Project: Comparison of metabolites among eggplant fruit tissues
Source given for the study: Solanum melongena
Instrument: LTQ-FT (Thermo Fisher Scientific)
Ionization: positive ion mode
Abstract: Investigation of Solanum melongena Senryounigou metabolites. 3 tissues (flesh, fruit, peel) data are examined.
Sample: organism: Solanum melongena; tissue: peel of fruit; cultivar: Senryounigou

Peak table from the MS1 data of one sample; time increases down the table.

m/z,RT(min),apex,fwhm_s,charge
1139.524,7.92,4.4e2,21,-
379.031,7.92,3.2e2,54,-
378.053,7.92,3.1e2,27,-
436.343,7.97,6.3e2,27,-
405.448,7.97,5.4e2,114,-
810.850,8.02,8.5e2,143,-
608.776,8.02,5.5e2,21,-
379.039,8.13,1.7e3,114,-
609.268,8.13,1.2e3,12,-
382.029,8.13,5.2e2,66,-
405.453,8.13,4.7e2,173,-
378.016,8.17,1.2e3,24,-
811.464,8.17,8.0e2,69,-
608.274,8.17,7.8e2,59,-
1118.596,8.17,4.5e2,48,-
1361.263,8.17,4.4e2,24,-
378.045,8.22,8.5e2,139,-
380.023,8.22,7.1e2,79,-
810.484,8.22,5.6e2,77,-
811.352,8.22,4.6e2,75,-
309.998,8.22,4.4e2,51,-
1141.619,8.27,5.3e2,122,-
380.026,8.27,4.6e2,98,-
1119.557,8.27,3.7e2,27,-
540.612,8.32,1.3e3,88,-
626.283,8.32,3.4e2,18,-
810.873,8.37,1.7e3,528,-
378.016,8.37,9.9e2,39,-
308.001,8.37,4.3e2,21,-
391.295,8.47,5.1e2,54,-
188.017,8.52,5.2e2,36,-
380.011,8.57,5.1e2,18,-
376.012,8.57,3.9e2,30,-
1139.473,8.57,3.8e2,45,-
1103.790,8.67,4.6e2,48,-
610.247,8.67,4.5e2,154,-
1119.602,8.67,3.5e2,27,-
198.185,8.72,5.6e2,27,-
182.081,8.77,5.6e2,43,-
405.212,8.77,3.6e2,27,-
1101.862,8.77,3.4e2,46,-
810.986,8.82,5.4e2,27,-
541.282,8.87,1.2e3,21,-
1102.581,8.87,6.9e2,33,-
812.421,8.87,6.1e2,49,-
811.944,8.87,3.6e2,37,-
376.058,8.87,2.9e2,28,-
235.177,8.92,9.2e2,113,-
324.207,8.92,7.7e2,94,-
188.014,8.92,3.9e2,22,-
540.593,8.92,3.5e2,52,-
380.013,8.92,3.4e2,34,-
304.634,9.02,1.2e3,137,-
182.082,9.02,6.2e2,28,-
810.393,9.07,9.6e2,22,2
294.264,9.07,6.6e2,37,-
611.288,9.07,6.5e2,25,-
609.216,9.07,2.7e2,44,-
540.947,9.12,1.6e3,111,-
377.042,9.12,1.0e3,28,-
378.016,9.12,9.7e2,19,-
608.274,9.12,7.4e2,43,-
625.303,9.12,4.8e2,49,-
1102.831,9.19,4.1e2,40,-
811.351,9.19,2.9e2,29,-
236.185,9.24,7.0e2,35,-
188.017,9.24,6.1e2,96,-
391.273,9.24,4.7e2,38,-
235.169,9.24,4.0e2,32,-
1103.624,9.24,3.1e2,25,-
378.056,9.24,3.0e2,28,-
609.357,9.24,2.2e2,32,-
378.016,9.29,1.1e3,22,-
811.328,9.29,3.5e2,69,-
551.311,9.45,2.8e2,25,-
1119.647,9.55,6.1e2,19,-
810.394,9.60,1.2e3,40,-
610.311,9.60,5.9e2,117,-
1139.528,9.66,3.9e2,19,-
378.007,9.66,3.1e2,29,-
1103.790,9.71,4.1e2,105,-
376.058,9.71,3.1e2,31,-
551.352,9.76,2.0e3,195,2
378.016,9.76,1.1e3,25,-
377.041,9.76,8.4e2,34,-
610.296,9.76,8.2e2,25,-
1102.536,9.87,1.0e3,15,-
379.030,9.87,5.3e2,64,-
324.209,9.87,4.6e2,25,-
607.265,9.87,4.4e2,25,-
625.262,9.87,3.7e2,30,-
377.047,9.87,3.4e2,28,-
391.273,9.96,5.3e2,52,-
1238.783,10.02,7.0e2,43,-
811.395,10.02,4.4e2,31,-
376.019,10.07,1.0e3,96,-
1102.828,10.07,3.3e2,46,-
304.641,10.12,9.2e2,76,-
405.448,10.12,6.4e2,59,-
382.030,10.12,6.2e2,52,-
